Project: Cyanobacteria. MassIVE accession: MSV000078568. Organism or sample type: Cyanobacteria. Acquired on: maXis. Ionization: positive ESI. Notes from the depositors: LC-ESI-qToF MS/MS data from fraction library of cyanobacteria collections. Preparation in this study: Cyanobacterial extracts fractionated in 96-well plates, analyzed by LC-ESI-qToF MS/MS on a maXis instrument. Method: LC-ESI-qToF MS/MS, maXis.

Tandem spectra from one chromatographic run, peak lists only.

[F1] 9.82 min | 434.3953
    m/z (Th)  abundance %
-------------------------
    106.0753           12
    151.0889           12
    161.1011           12
    184.8835            9
    205.9807            9
    226.9510            8
    227.9586           12
    228.9566           17
    249.0722           10
    268.1151           12
    282.7931            9
    301.1724            9
    346.1123           12
    368.1348           12
    374.2777           13
    385.8320            9
    402.2264           11
    415.2346           10
    427.3383           10
    431.2930           10
    432.3890            8
    434.3974          100

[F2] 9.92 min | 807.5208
    m/z (Th)  abundance %
-------------------------
    159.9716           11
    173.0777           12
    226.9514           11
    232.1203           25
    255.0953           11
    301.0935           16
    315.1059           15
    362.9291           14
    430.9089           12
    471.2171           12
    497.3039           17
    498.3001           11
    513.2715           12
    569.3253           14
    640.3774           13
    640.4217           12
    669.4200           15
    789.5239           12
    803.5415           34
    804.5406           41
    805.5359           16
    807.5240          100

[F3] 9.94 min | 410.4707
    m/z (Th)  abundance %
-------------------------
    172.9936            6
    213.0557            5
    228.9806            5
    234.9977            9
    244.0843            7
    293.2124            5
    316.1294            5
    326.6870            6
    339.1642            7
    367.9781            5
    371.1652            6
    372.8812            7
    390.3289            6
    407.3035            5
    408.1927            5
    408.8192            6
    410.4712          100

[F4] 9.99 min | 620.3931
    m/z (Th)  abundance %
-------------------------
    121.0666            8
    210.9341            7
    216.1399            7
    247.2125            8
    259.2114            8
    265.2187            7
    289.0823            7
    313.2654            6
    325.1127            7
    329.1443            8
    405.2588           24
    429.4174            6
    431.2656           28
    458.3805            7
    529.4912            7
    539.2447            6
    587.5416            6
    603.5325            6
    617.3702           11
    617.7828            6
    618.4124            6
    620.3960          100

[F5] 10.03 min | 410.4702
    m/z (Th)  abundance %
-------------------------
     84.8998           12
    109.0995           29
    127.1079           26
    214.2516           15
    259.1226           14
    263.0750           17
    272.1289           20
    277.1952           18
    301.1411           46
    341.2791           14
    371.1619           14
    386.8964           12
    400.8070           15
    408.1853           23
    410.4692          100

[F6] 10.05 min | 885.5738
    m/z (Th)  abundance %
-------------------------
    226.9528            5
    250.0439            3
    301.1461            5
    327.2343            3
    337.8097            3
    410.4677            7
    411.4710            4
    413.2650           41
    414.2716            7
    456.8363            4
    469.3120            3
    474.3311            3
    494.5625            4
    495.3005          100
    495.3628            6
    495.5733            5
    496.3009           23
    497.3083            4
    513.3145            4
    763.3884            3
    815.5177            3
    885.5730            7

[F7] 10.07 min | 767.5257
    m/z (Th)  abundance %
-------------------------
    105.0691            8
    158.9611           18
    164.9202            9
    217.1920            8
    226.9518           28
    227.9487           10
    247.2067           13
    288.9272            8
    362.9279           26
    397.2562            8
    455.2845            8
    497.3061           16
    498.3194            8
    498.8171            8
    498.8939           12
    511.2858           13
    547.4665           17
    566.8826           10
    593.8455           10
    700.4002            8
    765.5244           19
    767.5239          100

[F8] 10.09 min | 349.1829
    m/z (Th)  abundance %
-------------------------
     99.0797            8
    112.9031            9
    135.0895           14
    283.2686            8
    329.1704            8
    332.1743            8
    332.4065            7
    333.3070            8
    347.1668            5
    349.1840          100

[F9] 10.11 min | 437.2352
    m/z (Th)  abundance %
-------------------------
     59.0728           11
    184.8899            7
    235.1195            9
    240.0647           10
    252.8774            9
    291.9558           10
    303.1854            8
    320.8656           15
    346.7934            8
    371.1073            7
    388.8631           10
    434.2823            6
    434.3460           12
    435.2195            9
    435.3358            8
    437.2368          100

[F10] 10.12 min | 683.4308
    m/z (Th)  abundance %
-------------------------
    133.0866           11
    147.9155            9
    156.0633            9
    199.0978            9
    226.9482           20
    252.2354            9
    320.8634           10
    341.3444            9
    347.2717            9
    348.8720           10
    362.9136            9
    365.2491            9
    378.1761           11
    381.3020            9
    427.2018           10
    480.5575            9
    522.2489           14
    615.5297            9
    634.8774            9
    667.5379           20
    668.5418           10
    683.4290          100

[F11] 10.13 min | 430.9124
    m/z (Th)  abundance %
-------------------------
    135.0985            5
    158.9656           15
    163.1000            5
    172.1148            5
    178.0744            6
    182.8924            5
    226.9523          100
    228.9560            4
    230.0958            6
    249.9739            4
    252.0298            5
    265.1571            4
    319.2647            5
    339.1489            5
    339.8273            4
    340.8259            6
    362.9160            7
    415.2487            5
    428.2364           10
    429.1621            9
    429.2752            8
    429.3205           19

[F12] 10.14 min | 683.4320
    m/z (Th)  abundance %
-------------------------
    136.9275            9
    214.1170            9
    226.9608            9
    257.0977           13
    357.1883           10
    411.3666           10
    427.2797           10
    450.2949            8
    517.4473            8
    550.8001            9
    568.4744           10
    613.3380           24
    615.3589           11
    651.4575            9
    662.4370           13
    666.5035            9
    667.5471           11
    678.6328            9
    679.4990           12
    680.4227           10
    681.4409           14
    683.4349          100

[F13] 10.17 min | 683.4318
    m/z (Th)  abundance %
-------------------------
    112.9474           10
    129.9914           11
    226.9499           16
    293.2121            9
    392.9398           10
    393.0621           12
    416.2039           11
    475.9527           13
    495.2669           10
    565.2924           10
    575.2778           11
    580.3007           31
    581.2960           13
    613.3325           10
    613.5020           10
    657.3435           10
    679.5308           12
    679.7330           11
    681.3269           27
    681.3929           10
    681.5253           12
    683.4312          100

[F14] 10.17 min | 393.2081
    m/z (Th)  abundance %
-------------------------
    150.0289            6
    226.9639           10
    243.1180            6
    257.0788            9
    354.7966            5
    360.7104            8
    391.2137            6
    391.2767            6
    393.2070          100

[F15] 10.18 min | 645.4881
    m/z (Th)  abundance %
-------------------------
    131.0877            4
    160.1199            5
    174.1369            4
    184.8873            5
    238.9101            4
    272.2600            5
    306.8983            4
    347.0535            4
    363.9387            6
    391.1867            4
    404.9132            5
    451.3904            5
    509.7942            4
    515.2415            4
    558.2438            5
    561.7244            4
    576.5045            4
    600.2017            5
    615.8862            5
    642.4424            8
    643.3710            4
    645.4882          100

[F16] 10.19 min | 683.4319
    m/z (Th)  abundance %
-------------------------
    142.9357            7
    208.1688            7
    240.8490            7
    257.0919            8
    269.9072            6
    411.3625            7
    480.2459            8
    492.2692            7
    519.2656            7
    522.2995            7
    524.2526            7
    548.2773           10
    554.4769           11
    581.3057           10
    606.2141            7
    613.4832           10
    615.1999            7
    680.6631            7
    681.3245           14
    681.4127           11
    681.4481           11
    683.4307          100

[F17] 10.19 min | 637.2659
    m/z (Th)  abundance %
-------------------------
    164.9215           20
    226.9527           27
    362.9297           17
    432.0952           16
    491.2095           17
    492.2365           16
    501.2286           35
    519.2419           25
    536.2385           56
    537.2433           27
    538.2537           32
    563.2282           45
    564.2316           17
    569.3091           18
    571.2934           16
    588.2462           21
    615.7797           24
    621.4406           16
    634.4457           17
    634.4958           20
    635.4904           15
    637.2625          100

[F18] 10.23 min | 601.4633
    m/z (Th)  abundance %
-------------------------
    138.1086            4
    158.9659            6
    226.9520            5
    230.9301            3
    265.9642            3
    279.2695            3
    294.9426            3
    300.2057            3
    318.2133            3
    362.9240            6
    379.9277            3
    381.8660            3
    394.3892            4
    430.9206            3
    445.3173            3
    465.8125            3
    493.4218            3
    497.3244            4
    598.3740            4
    598.4406            5
    599.4796            5
    601.4645          100

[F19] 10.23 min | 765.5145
    m/z (Th)  abundance %
-------------------------
    123.1229            9
    129.9892            8
    173.1506            7
    226.9528           12
    292.2043            7
    313.2651            7
    313.2920            9
    326.2337            7
    362.9305            9
    395.9242            7
    497.3041           21
    498.3026            8
    498.3311            8
    498.9074           13
    509.2766           20
    510.2790           10
    583.4681           10
    588.4593           14
    605.4957           13
    632.5331            7
    649.3975            7
    765.5151          100

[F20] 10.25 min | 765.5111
    m/z (Th)  abundance %
-------------------------
    103.0417            6
    111.0896            6
    122.0960            5
    203.1739            4
    219.0939            5
    226.9487           10
    241.1300            4
    247.2067            7
    291.1931            8
    351.0207            5
    362.9281            9
    448.8061            6
    456.1045            5
    497.3128           13
    507.3971            5
    508.9495            5
    509.2697           14
    511.2663            5
    694.5230            7
    756.8142            5
    763.6115            4
    765.5121          100

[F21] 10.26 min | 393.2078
    m/z (Th)  abundance %
-------------------------
    158.9559            8
    186.8925            8
    305.1678            6
    332.4099            6
    332.9654            6
    346.7753            5
    352.7904            7
    355.1457            7
    374.1158            7
    376.9429            6
    390.3525            6
    391.1866            9
    391.2141            7
    391.2614            8
    391.2928           11
    393.2077          100

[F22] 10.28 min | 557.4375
    m/z (Th)  abundance %
-------------------------
    107.0676            3
    158.0488            3
    224.9357            3
    226.9596            5
    284.9121            3
    288.9204            5
    314.7119            3
    320.8733            4
    376.0082            3
    409.1289            3
    440.8975            3
    477.2826            3
    495.5108            3
    526.8438            3
    554.3024            3
    554.7784            3
    554.8628            4
    555.3134            5
    555.3826            5
    555.4584            5
    555.8560            3
    557.4380          100

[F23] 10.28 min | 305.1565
    m/z (Th)  abundance %
-------------------------
     95.0892            7
    123.1207            6
    158.9684            6
    238.9191            7
    303.1010            6
    303.1419            5
    303.1747            7
    305.1577          100

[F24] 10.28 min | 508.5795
    m/z (Th)  abundance %
-------------------------
    111.0413            6
    114.9679            5
    186.9006            6
    237.2424            6
    256.3009           14
    257.3024            6
    262.2668            8
    297.0794            7
    314.1649            7
    327.2303            6
    346.7974            6
    408.1714            5
    437.2343           12
    438.2445            6
    441.7630            6
    442.8806            6
    450.7898            5
    492.4498            5
    505.4227            5
    505.8380            5
    506.5526            9
    508.5793          100

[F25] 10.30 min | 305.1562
    m/z (Th)  abundance %
-------------------------
    142.8263            5
    149.0191            6
    158.9617            6
    193.9838            6
    217.1130            6
    217.8820            6
    235.1657            7
    238.9008            5
    265.0378            6
    287.1844            6
    303.0984            5
    303.1087            3
    303.1409           15
    303.1686            5
    305.1575          100

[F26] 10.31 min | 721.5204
    m/z (Th)  abundance %
-------------------------
    133.1006            7
    158.9651            7
    193.1199            9
    226.9525           18
    247.2177           12
    257.1430            9
    265.1577            7
    284.9157           10
    375.2178            8
    382.3147           10
    388.8481            8
    408.3084            8
    423.3199            9
    454.2916            9
    654.5206            9
    703.8760            9
    718.3223            8
    718.6392            9
    718.8189           28
    719.4215           10
    719.8192           15
    721.5209          100

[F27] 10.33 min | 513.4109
    m/z (Th)  abundance %
-------------------------
    135.1152            3
    166.0880            4
    226.9519            8
    240.1487            3
    244.9250            5
    298.1685            3
    308.9663            3
    321.2462            3
    383.3307            3
    443.3256            3
    444.3235            4
    453.4399            3
    473.0667            3
    509.5817            4
    509.8398            4
    510.5598            5
    510.5862           17
    510.8604            4
    511.2599            4
    511.3558           11
    511.5709            4
    513.4136          100

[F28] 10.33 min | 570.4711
    m/z (Th)  abundance %
-------------------------
    224.2443           14
    226.9595           16
    234.2209           17
    236.2721           12
    252.2308           23
    253.2416           28
    270.2361           17
    280.2252           26
    281.2164           16
    282.2462           16
    297.1349           13
    298.2391           33
    316.2484           56
    317.2507           40
    354.2650           21
    362.9247           32
    534.4601           14
    552.4597           47
    553.4626           21
    568.3294           15
    568.4363           16
    570.4688          100

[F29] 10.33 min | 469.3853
    m/z (Th)  abundance %
-------------------------
    148.0103            5
    210.1292            4
    248.0904            3
    259.0426            4
    265.9606            6
    266.9565            5
    283.1752            4
    303.0997            4
    399.3065            5
    405.3584            4
    409.4237            4
    426.2780            4
    427.2777            7
    428.2722            4
    439.1950            5
    466.4366            4
    466.5328           10
    467.2261            4
    467.3234            4
    467.5401            3
    469.3875          100

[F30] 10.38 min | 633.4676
    m/z (Th)  abundance %
-------------------------
    139.1264           27
    158.9965           54
    216.1765           25
    226.9976          100
    328.2967           28
    358.2722           22
    363.0079           73
    408.2966           22
    431.0011           72
    440.2540           24
    487.2964           23
    505.3570           22
    508.3774           24
    517.3340           22
    521.3802           23
    536.3486           34
    543.3685           24
    551.3690           22
    569.4382           45
    591.4317           34
    630.3768           28
    631.3940           29
